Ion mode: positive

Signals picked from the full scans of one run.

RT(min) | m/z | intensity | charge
3.61 | 232.022 | 8.6e1 | -
3.61 | 325.003 | 8.4e1 | -
3.61 | 497.022 | 7.0e1 | -
3.61 | 462.048 | 5.2e1 | -
3.61 | 123.044 | 5.1e1 | -
3.61 | 515.002 | 5.1e1 | -
3.61 | 233.022 | 2.7e1 | -
3.61 | 495.027 | 2.5e1 | -
3.62 | 155.068 | 6.3e1 | -
3.62 | 299.000 | 4.9e1 | -
3.62 | 147.044 | 4.5e1 | -
3.62 | 264.980 | 2.9e1 | -
3.62 | 313.899 | 2.3e1 | -
3.64 | 386.840 | 2.7e1 | -
3.64 | 126.966 | 2.6e1 | -
3.65 | 380.835 | 4.1e1 | -
3.66 | 114.960 | 5.5e1 | -
3.68 | 648.073 | 1.0e2 | -
3.68 | 836.143 | 9.3e1 | -
3.68 | 649.080 | 9.2e1 | 1
3.68 | 287.052 | 8.3e1 | -
3.68 | 869.096 | 5.9e1 | -
3.68 | 918.108 | 5.1e1 | -
3.68 | 489.026 | 3.0e1 | -
3.68 | 704.039 | 2.8e1 | -
3.68 | 655.082 | 2.7e1 | -
3.68 | 326.033 | 2.6e1 | -
3.68 | 147.062 | 2.4e1 | -
3.69 | 129.053 | 5.7e1 | -
3.69 | 1137.284 | 3.8e1 | -
3.69 | 440.135 | 3.5e1 | -
3.69 | 863.096 | 3.3e1 | -
3.69 | 866.092 | 3.2e1 | -
3.69 | 419.577 | 3.2e1 | -
3.69 | 533.049 | 2.9e1 | -
3.69 | 834.117 | 2.8e1 | -
3.70 | 142.989 | 4.5e1 | -
3.70 | 383.840 | 2.7e1 | -
3.70 | 385.826 | 2.3e1 | -
3.73 | 147.936 | 6.4e1 | -
3.74 | 182.059 | 5.3e1 | -
3.74 | 350.113 | 3.4e1 | -
3.74 | 521.197 | 2.8e1 | -
3.75 | 477.983 | 3.0e1 | -
3.75 | 118.961 | 2.4e1 | -
3.75 | 177.054 | 4.9e1 | -
3.75 | 281.048 | 2.5e1 | -
3.76 | 386.117 | 3.3e1 | -
3.76 | 224.066 | 2.4e1 | -
3.76 | 149.987 | 2.3e1 | -
3.77 | 186.955 | 8.2e1 | -
3.77 | 182.961 | 7.2e1 | -
3.77 | 517.085 | 6.1e1 | -
3.77 | 489.047 | 6.1e1 | -
3.77 | 178.986 | 4.9e1 | -
3.77 | 380.841 | 3.4e1 | -
3.79 | 140.992 | 1.0e2 | -
3.79 | 128.952 | 5.4e1 | -
3.80 | 125.964 | 6.0e1 | -
3.80 | 149.929 | 5.5e1 | -
3.80 | 408.123 | 4.9e1 | -
3.80 | 114.960 | 4.6e1 | -
3.80 | 297.081 | 4.0e1 | -
3.80 | 384.837 | 3.5e1 | -
3.80 | 116.965 | 2.9e1 | -
3.81 | 469.148 | 4.4e1 | -
3.82 | 328.025 | 1.1e2 | -
3.82 | 341.033 | 4.8e1 | -
3.82 | 126.965 | 2.4e1 | -
3.83 | 233.081 | 9.2e1 | -
3.83 | 140.994 | 8.4e1 | -
3.83 | 100.959 | 2.7e1 | -
3.85 | 135.968 | 2.6e1 | -
3.86 | 140.953 | 8.8e1 | -
3.86 | 147.931 | 5.0e1 | -
3.86 | 380.834 | 3.3e1 | -
3.86 | 415.110 | 4.5e1 | -
3.86 | 403.117 | 3.0e1 | -
3.86 | 116.972 | 2.3e1 | -
3.87 | 532.988 | 6.4e1 | -
3.87 | 145.049 | 3.3e1 | -
3.88 | 507.055 | 9.0e1 | -
3.88 | 458.044 | 8.6e1 | -
3.88 | 422.157 | 6.4e1 | -
3.88 | 463.048 | 5.0e1 | -
3.88 | 454.052 | 3.1e1 | -
3.89 | 427.116 | 1.0e2 | -
3.89 | 231.025 | 7.7e1 | -
3.89 | 182.962 | 5.3e1 | -
3.89 | 299.006 | 4.1e1 | -
3.90 | 207.062 | 9.6e1 | 1
3.91 | 114.957 | 5.5e1 | -
3.91 | 322.017 | 5.4e1 | -
3.91 | 382.838 | 3.4e1 | -
3.91 | 383.833 | 3.0e1 | -
3.91 | 112.955 | 2.4e1 | -
3.92 | 133.974 | 5.1e1 | -
3.92 | 177.053 | 4.9e1 | -
3.92 | 449.104 | 6.1e1 | -
3.92 | 149.023 | 3.5e1 | -
3.93 | 100.955 | 2.7e1 | -
3.94 | 142.990 | 5.0e1 | -
3.94 | 383.838 | 3.8e1 | -
3.94 | 185.983 | 2.7e1 | -
3.95 | 100.961 | 3.3e1 | -
3.95 | 102.506 | 2.6e1 | -
3.97 | 281.048 | 3.5e1 | -
3.97 | 297.077 | 3.8e1 | -
3.97 | 436.116 | 2.7e1 | -
3.97 | 126.970 | 2.6e1 | -
3.98 | 153.958 | 2.8e1 | -
3.99 | 178.989 | 4.6e1 | -
3.99 | 384.833 | 3.2e1 | -
3.99 | 119.960 | 2.9e1 | -
3.99 | 133.933 | 2.9e1 | -
4.00 | 116.949 | 2.9e1 | -
4.01 | 114.960 | 5.2e1 | -
4.01 | 110.977 | 2.3e1 | -
4.03 | 149.022 | 3.4e1 | -
4.03 | 386.832 | 2.9e1 | -
4.04 | 149.932 | 6.9e1 | -
4.05 | 147.934 | 7.9e1 | -
4.05 | 297.074 | 3.1e1 | -
4.06 | 380.838 | 3.5e1 | -
4.07 | 494.143 | 4.4e1 | -
4.08 | 251.089 | 5.2e1 | -
4.08 | 177.052 | 5.1e1 | -
4.08 | 114.956 | 5.2e1 | -
4.08 | 119.958 | 3.5e1 | -
4.09 | 182.961 | 5.7e1 | -
4.09 | 1343.348 | 5.6e1 | 1
4.09 | 382.839 | 3.4e1 | -
4.09 | 339.102 | 2.4e1 | -
4.10 | 354.114 | 6.2e1 | -
4.10 | 156.989 | 5.3e1 | -
4.10 | 200.088 | 4.8e1 | -
4.10 | 315.044 | 3.8e1 | -
4.11 | 112.014 | 5.1e1 | -
4.11 | 156.986 | 5.1e1 | -
4.11 | 207.059 | 2.5e1 | -
4.11 | 102.092 | 2.4e1 | -
4.11 | 104.033 | 2.4e1 | -
4.13 | 480.163 | 8.0e1 | -
4.14 | 193.047 | 5.3e1 | -
4.14 | 100.958 | 3.3e1 | -
4.14 | 265.942 | 7.5e1 | -
4.14 | 297.081 | 3.5e1 | -
4.15 | 105.036 | 1.1e2 | -
4.15 | 139.987 | 9.1e1 | -
4.15 | 100.961 | 2.5e1 | -
4.17 | 133.930 | 2.3e1 | -
4.19 | 281.047 | 2.7e1 | -
4.19 | 685.071 | 3.7e1 | -
4.19 | 528.051 | 3.0e1 | -
4.19 | 662.086 | 2.4e1 | -
4.20 | 530.052 | 7.7e1 | -
4.20 | 644.076 | 6.4e1 | 1
4.20 | 700.088 | 6.1e1 | -
4.20 | 532.037 | 5.4e1 | -
4.20 | 919.119 | 4.9e1 | -
4.20 | 695.084 | 4.3e1 | -
4.20 | 721.043 | 3.1e1 | -
4.20 | 731.106 | 2.5e1 | -
4.20 | 798.981 | 2.3e1 | -
4.21 | 491.024 | 8.5e1 | -
4.21 | 1054.180 | 6.6e1 | -
4.21 | 487.027 | 6.1e1 | -
4.21 | 145.048 | 4.5e1 | -
4.21 | 1085.182 | 4.4e1 | -
4.21 | 492.021 | 3.9e1 | -
4.21 | 346.549 | 2.9e1 | -
4.21 | 326.034 | 2.7e1 | -
4.21 | 273.522 | 2.7e1 | -
4.22 | 460.018 | 9.4e1 | -
4.22 | 501.045 | 5.3e1 | -
4.22 | 690.074 | 3.8e1 | -
4.23 | 382.834 | 3.4e1 | -
4.25 | 546.043 | 5.4e1 | -
4.25 | 692.104 | 3.2e1 | -
4.25 | 385.831 | 2.6e1 | -
4.26 | 139.984 | 5.5e1 | -
4.26 | 441.025 | 4.3e1 | -
4.27 | 626.171 | 9.2e1 | -
4.27 | 116.967 | 2.4e1 | -
4.28 | 114.960 | 5.2e1 | -
4.28 | 382.838 | 3.2e1 | -
4.29 | 156.984 | 3.0e1 | -
4.30 | 157.999 | 2.3e1 | -
4.30 | 185.986 | 2.6e1 | -
4.30 | 267.893 | 2.3e1 | -
4.31 | 339.101 | 3.1e1 | -
4.31 | 126.965 | 3.1e1 | -
4.31 | 383.835 | 2.9e1 | -
4.32 | 380.835 | 3.7e1 | -
4.32 | 118.960 | 2.8e1 | -
4.32 | 112.956 | 2.6e1 | -
4.33 | 565.152 | 4.7e1 | -
4.34 | 139.984 | 7.7e1 | -
4.34 | 297.075 | 3.5e1 | -
4.36 | 186.981 | 6.2e1 | -
